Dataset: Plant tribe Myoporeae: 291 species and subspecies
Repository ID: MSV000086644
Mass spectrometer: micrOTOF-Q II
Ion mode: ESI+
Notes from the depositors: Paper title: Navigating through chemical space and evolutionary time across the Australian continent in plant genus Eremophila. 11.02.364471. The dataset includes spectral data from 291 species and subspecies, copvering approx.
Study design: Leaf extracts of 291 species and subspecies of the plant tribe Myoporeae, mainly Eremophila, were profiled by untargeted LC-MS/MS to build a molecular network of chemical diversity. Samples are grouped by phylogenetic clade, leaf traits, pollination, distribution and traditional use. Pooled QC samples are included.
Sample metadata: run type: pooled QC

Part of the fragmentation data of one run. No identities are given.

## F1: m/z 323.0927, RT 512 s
97.029 570
105.070 295
118.077 239
119.085 383
145.064 247
146.073 999
147.078 277
163.075 396
164.083 769
169.102 486
177.055 354
187.111 277
197.097 663
215.106 481
225.091 281
243.102 491
261.112 529
262.114 289

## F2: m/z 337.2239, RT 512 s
97.029 210
105.069 178
119.086 183
145.066 138
146.072 399
149.060 131
159.116 137
163.076 250
164.083 591
169.101 235
187.111 185
197.096 399
199.111 146
215.107 414
225.091 272
243.102 567
261.112 999
262.112 128

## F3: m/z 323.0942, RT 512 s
97.029 456
105.070 278
119.085 328
145.028 261
145.065 301
146.072 999
163.075 554
164.082 733
165.088 258
169.102 522
171.116 220
177.054 656
187.109 215
197.097 528
215.106 436
225.091 301
243.101 541
261.112 528

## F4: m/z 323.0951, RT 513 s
97.028 255
119.084 266
121.064 174
145.028 259
145.064 215
146.072 540
147.077 203
149.061 185
163.076 285
164.082 493
169.101 413
177.055 999
187.113 161
197.096 439
215.109 312
225.089 284
243.101 338
261.111 368

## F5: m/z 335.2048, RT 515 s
105.070 141
121.063 136
137.056 97
145.064 145
146.075 256
149.059 164
159.119 156
163.076 245
164.083 440
169.100 175
171.117 185
187.110 136
197.094 452
199.116 97
215.105 426
225.092 196
243.103 481
261.112 999

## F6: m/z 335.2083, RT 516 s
95.049 156
105.072 169
119.086 247
121.064 189
133.065 227
146.071 645
149.060 267
163.077 499
164.080 694
169.102 312
171.119 298
187.111 283
197.098 583
199.107 333
215.107 659
225.093 281
243.101 680
261.115 999

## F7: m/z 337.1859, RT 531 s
93.071 183
97.028 385
119.087 137
133.065 270
146.074 395
147.078 156
163.075 246
164.086 354
165.087 165
169.101 306
187.110 190
197.095 394
199.114 160
215.106 347
225.089 320
243.102 726
261.110 999
262.112 194

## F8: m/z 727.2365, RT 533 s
145.034 47
177.054 999
178.056 151
195.068 46
207.066 311
208.062 68
208.116 58
321.127 52
339.108 201
340.129 40
353.138 81
355.152 68
369.112 103
370.150 78
371.147 50
411.104 74
477.139 44
636.167 42

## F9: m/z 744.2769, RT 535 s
145.027 34
177.055 999
178.057 178
195.065 35
207.065 41
265.797 28
339.105 374
340.113 67
355.172 30
372.148 29
557.294 27

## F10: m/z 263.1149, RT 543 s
79.053 218
91.053 248
97.028 309
105.071 540
107.087 273
111.045 212
117.071 276
118.077 259
119.085 787
133.065 197
145.063 257
146.074 779
147.079 999
149.060 235
157.101 233
164.079 226
171.115 264
199.111 322

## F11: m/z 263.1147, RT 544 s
79.054 204
91.053 258
93.070 292
95.086 215
97.028 482
105.069 755
107.086 440
111.043 424
118.076 236
119.086 999
120.090 224
123.082 247
135.081 264
143.086 238
146.072 818
147.080 928
171.119 273
199.113 393

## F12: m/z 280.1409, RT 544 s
97.029 628
105.069 507
107.085 473
111.044 373
119.087 662
131.089 181
133.065 252
135.085 236
143.083 178
147.079 999
151.076 232
171.117 522
189.127 225
199.112 557
217.124 509
227.107 277
245.118 474
263.129 210

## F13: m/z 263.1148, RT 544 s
91.053 262
93.070 187
95.086 148
97.028 401
105.070 634
107.086 348
111.043 273
119.086 658
120.092 153
123.080 210
133.065 266
135.081 200
143.085 176
146.072 428
147.080 999
148.087 195
171.115 275
199.112 384

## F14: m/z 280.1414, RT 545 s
93.069 218
97.028 532
105.070 584
107.086 582
111.044 350
119.084 459
133.065 223
135.082 267
147.080 999
148.087 166
151.078 209
171.115 396
189.126 174
199.112 641
217.124 469
227.106 283
245.117 517
263.126 205

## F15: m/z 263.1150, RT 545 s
79.054 171
91.054 283
93.070 206
97.029 433
105.070 699
107.085 330
111.044 254
119.085 828
123.080 241
133.065 236
135.081 216
143.086 237
146.073 196
147.080 999
148.085 185
157.101 190
171.117 326
199.111 382

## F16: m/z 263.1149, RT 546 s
79.054 152
91.055 254
93.070 196
95.085 164
97.028 440
105.070 659
107.086 350
111.044 289
119.086 736
123.080 253
133.064 271
135.080 246
143.085 242
147.081 999
148.085 206
156.093 157
171.116 373
199.112 411

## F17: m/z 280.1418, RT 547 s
97.028 473
105.070 586
107.086 541
111.044 403
119.086 579
123.081 260
133.066 230
135.080 195
143.086 194
147.081 999
148.087 175
151.077 262
171.117 381
199.112 778
217.123 371
227.106 272
245.117 460
263.129 237

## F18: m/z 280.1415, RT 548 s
91.054 155
97.029 421
105.070 586
107.086 589
111.044 346
119.086 494
123.081 227
133.065 213
135.080 213
143.085 147
147.080 999
151.075 282
171.117 382
199.111 635
217.123 363
227.107 260
245.116 414
263.128 138

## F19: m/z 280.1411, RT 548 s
97.028 540
105.070 605
107.085 663
111.045 378
119.085 552
123.080 300
133.065 304
135.080 212
143.087 210
147.080 999
151.076 310
157.102 192
171.117 481
189.126 203
199.111 743
217.123 470
227.105 309
245.117 463

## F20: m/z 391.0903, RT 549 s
302.072 211
330.079 300
358.081 371
359.070 186
375.082 228
376.081 999

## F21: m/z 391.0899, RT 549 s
330.072 229
330.124 104
358.070 225
359.063 107
375.070 101
376.079 999
377.081 156
382.007 75

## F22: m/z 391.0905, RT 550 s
119.086 120
235.101 116
302.084 157
330.072 413
333.071 122
358.071 423
358.140 128
359.069 120
361.054 229
375.076 130
376.075 999
377.085 467

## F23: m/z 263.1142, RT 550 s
79.054 182
91.054 224
93.069 183
97.028 463
105.070 693
107.085 347
111.044 282
119.086 689
123.080 226
133.065 270
135.080 246
143.085 190
147.081 999
148.087 168
151.075 151
157.100 150
171.117 319
199.112 406

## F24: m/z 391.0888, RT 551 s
91.074 105
121.034 86
302.075 121
327.036 73
330.072 318
358.069 404
359.071 102
362.055 80
375.076 85
376.078 999
377.083 223
389.131 99

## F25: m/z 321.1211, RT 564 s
97.028 999
105.068 397
107.083 210
119.085 327
145.068 211
146.074 641
149.059 248
159.113 240
163.074 260
164.082 309
165.091 235
169.104 541
187.110 211
197.096 447
215.106 529
225.087 267
243.101 386
261.113 224

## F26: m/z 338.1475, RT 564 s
97.028 790
105.071 328
119.084 230
145.062 313
146.072 540
147.078 241
149.059 291
159.117 278
163.075 997
164.083 389
165.093 302
169.104 362
187.111 302
197.095 873
215.107 999
225.089 369
243.101 893
261.111 802

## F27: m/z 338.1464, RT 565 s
97.029 839
105.069 355
119.086 363
133.067 333
135.080 323
146.072 530
149.061 298
163.075 599
164.080 573
165.090 598
169.100 475
187.112 364
197.096 751
215.108 932
216.111 316
225.092 444
243.102 999
261.112 885

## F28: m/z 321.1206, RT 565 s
97.029 999
105.071 351
118.078 240
119.084 320
121.066 217
135.081 259
145.066 300
146.073 679
147.081 249
163.076 443
164.083 353
165.089 352
169.102 535
187.112 309
197.098 625
215.107 503
225.094 231
243.101 394

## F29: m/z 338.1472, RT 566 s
97.029 579
105.070 258
119.083 383
145.067 239
146.072 588
159.080 222
159.118 262
163.076 485
164.083 488
165.092 394
169.101 400
187.112 288
197.098 597
199.112 228
215.108 736
225.091 384
243.101 999
261.114 614

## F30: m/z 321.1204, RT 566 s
97.028 999
105.070 364
117.070 227
118.078 236
119.084 415
145.066 371
146.073 685
147.080 239
149.059 247
163.075 364
164.083 341
165.090 330
169.104 597
187.112 296
197.096 639
215.107 514
225.093 280
243.102 420

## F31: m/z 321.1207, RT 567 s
97.028 999
105.071 333
118.078 248
119.086 340
143.085 221
145.065 301
146.072 757
147.079 219
149.060 295
163.075 308
164.082 227
165.090 345
169.102 441
187.112 221
197.096 584
215.107 476
225.091 245
243.102 357

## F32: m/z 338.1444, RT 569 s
97.029 816
107.087 230
135.080 244
146.073 748
149.058 333
159.113 275
163.075 645
164.080 405
165.091 442
169.102 322
187.110 526
197.096 611
199.112 278
215.107 945
225.092 536
243.102 973
244.105 242
261.113 999

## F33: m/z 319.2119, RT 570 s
97.028 999
105.070 639
119.085 441
133.101 259
135.081 330
143.085 246
146.072 768
159.115 295
163.076 325
165.090 324
169.100 550
171.116 300
187.145 503
197.096 499
215.107 382
225.094 290
243.099 292
261.118 256

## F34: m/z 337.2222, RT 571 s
97.030 639
105.069 386
146.073 523
147.082 219
149.061 300
159.119 322
163.076 408
164.083 434
165.091 301
169.098 413
171.117 222
173.093 223
187.109 244
197.094 581
215.107 958
225.091 236
243.100 999
261.112 687

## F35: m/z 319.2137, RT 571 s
81.069 397
91.055 357
97.029 839
105.068 999
119.086 460
131.084 434
143.085 350
145.097 422
146.074 356
159.116 480
163.078 323
169.101 547
171.113 462
187.110 340
187.149 656
197.095 558
215.107 560
225.090 449

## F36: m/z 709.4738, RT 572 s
127.112 41
255.205 157
273.222 316
274.223 91
301.217 999
302.218 178
302.278 37
303.232 61
319.227 794
320.230 140
321.228 56
333.113 38
337.239 76
379.159 38

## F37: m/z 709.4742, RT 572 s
127.110 60
187.146 50
207.078 46
254.785 53
255.211 50
273.222 462
274.220 98
301.215 999
302.220 225
318.184 40
319.228 774
320.228 255
337.237 112
338.214 40
338.267 43
531.629 40
600.134 38

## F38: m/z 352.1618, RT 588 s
93.071 135
97.031 191
105.073 169
121.065 129
133.065 150
146.073 438
149.066 159
163.077 244
164.082 722
165.083 281
169.102 218
197.096 411
199.120 157
215.108 342
225.096 247
243.104 427
261.112 999
262.113 218

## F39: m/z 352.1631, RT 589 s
97.028 153
119.085 97
145.063 109
146.072 287
149.059 97
159.115 156
163.075 283
164.086 530
165.087 123
169.100 168
171.115 95
197.098 245
199.114 193
215.106 378
225.088 92
243.099 492
261.112 999
262.115 195

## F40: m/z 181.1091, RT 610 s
67.055 164
69.030 81
79.053 277
81.069 240
91.053 379
93.070 583
94.072 118
95.087 266
105.071 182
107.085 999
108.089 109
111.082 81
121.065 181
121.101 490
122.107 79
135.119 552
145.099 128
163.115 263

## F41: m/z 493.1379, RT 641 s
206.976 43
283.061 999
284.064 245
463.128 121

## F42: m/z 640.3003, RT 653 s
89.040 54
99.016 46
99.045 999
100.047 45
171.065 122
229.205 53
281.183 46
303.139 59
419.208 49

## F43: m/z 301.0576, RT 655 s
123.007 67
137.024 67
148.983 69
153.018 371
166.996 88
199.027 59
223.038 957
224.040 230
225.057 170
241.053 151
242.060 103
251.034 132
255.067 999
256.067 185
269.043 351
270.049 69
283.061 539
284.065 111

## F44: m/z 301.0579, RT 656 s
105.036 106
137.025 66
148.987 77
153.019 404
166.996 120
181.014 72
199.017 66
223.038 999
224.044 194
225.053 185
226.060 51
241.047 117
251.044 69
255.064 930
256.067 117
269.044 398
283.062 506
284.066 87

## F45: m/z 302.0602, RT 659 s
93.070 118
105.070 75
107.085 130
137.024 88
148.989 70
153.018 330
166.998 134
223.040 999
224.042 200
225.056 209
241.050 192
251.035 82
255.066 827
256.069 108
269.044 436
270.047 81
283.058 617
284.064 133

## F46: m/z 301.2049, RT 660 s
81.070 142
93.070 213
105.070 123
107.086 279
109.100 108
121.102 174
135.118 138
148.986 119
153.018 381
223.040 999
224.043 108
225.056 156
241.049 146
255.065 862
256.074 141
269.046 400
283.059 682
284.063 125

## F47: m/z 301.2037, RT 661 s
81.069 176
91.054 228
93.068 320
95.085 189
105.069 178
107.087 522
119.086 282
121.099 205
133.099 160
135.117 262
145.099 191
153.019 355
223.039 978
224.041 168
255.064 999
256.069 166
269.044 432
283.060 645

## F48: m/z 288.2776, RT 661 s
68.032 92
88.078 243
106.089 469
270.066 103
271.053 615
272.063 497
273.048 77
285.065 74
286.080 999

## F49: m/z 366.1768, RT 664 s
97.027 178
105.068 126
133.063 92
146.072 310
147.075 99
149.062 92
163.075 248
164.083 422
165.095 225
169.098 127
187.114 105
197.094 263
199.113 158
215.107 250
225.089 259
243.103 401
261.113 999
262.117 191

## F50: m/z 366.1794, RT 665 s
97.028 107
119.082 128
133.063 144
137.060 99
146.076 181
149.059 110
159.117 112
163.074 199
164.083 373
169.104 194
171.115 100
197.097 248
199.111 214
215.109 294
216.130 116
225.085 202
243.104 400
261.113 999

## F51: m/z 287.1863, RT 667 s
77.036 116
107.110 56
137.061 57
140.020 59
142.106 58
147.121 56
161.097 58
168.009 81
175.159 63
183.026 126
209.126 60
253.104 60
270.057 305
271.053 391
272.128 57
285.074 999

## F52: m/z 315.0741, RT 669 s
69.042 198
133.067 103
168.005 135
184.089 110
185.102 95
201.088 110
209.093 101
272.066 127
279.199 112
300.059 999
301.068 232

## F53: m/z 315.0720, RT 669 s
81.063 85
91.055 88
93.075 75
95.057 70
99.071 60
112.004 76
135.041 70
143.082 76
161.101 93
215.143 83
235.208 73
269.107 61
272.065 121
300.062 999
301.066 130

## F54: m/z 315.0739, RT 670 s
93.072 124
105.070 152
117.079 180
159.141 163
167.997 170
188.078 114
213.154 159
217.171 114
272.069 212
286.086 121
297.176 145
300.059 999
301.062 301

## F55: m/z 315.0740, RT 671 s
77.039 140
107.085 107
118.996 118
133.073 114
137.028 125
137.074 142
168.004 190
168.044 131
213.160 125
227.193 116
229.124 109
271.242 107
272.069 243
282.056 125
300.063 999
310.146 125

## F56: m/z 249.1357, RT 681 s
67.054 73
79.052 30
81.070 44
83.049 999
84.052 47
91.054 59
93.071 68
95.050 66
95.086 42
105.070 84
107.086 40
109.065 35
111.044 194
119.085 116
121.064 36
147.080 62
149.096 56
151.077 48

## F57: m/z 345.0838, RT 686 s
95.049 69
99.053 103
245.105 80
266.021 72
269.044 125
284.063 77
287.056 287
295.057 250
296.054 72
299.086 84
300.070 94
311.047 211
312.060 999
313.071 208
315.054 169
329.067 659
330.074 528
331.075 97

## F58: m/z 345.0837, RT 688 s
185.129 43
245.078 55
255.098 49
266.057 57
269.045 145
284.067 161
285.074 73
287.055 364
295.060 278
296.066 70
311.058 234
312.064 999
313.069 177
315.047 170
316.047 55
329.067 536
330.072 670
331.075 89

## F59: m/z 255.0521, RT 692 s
67.017 254
68.997 161
69.030 165
79.065 224
93.072 267
95.044 161
138.094 178
147.044 494
147.115 181
153.016 999

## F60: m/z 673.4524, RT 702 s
241.140 26
263.154 31
273.228 36
283.193 36
301.213 143
302.217 38
319.228 210
320.229 50
320.269 67
337.236 999
338.235 186
339.250 31
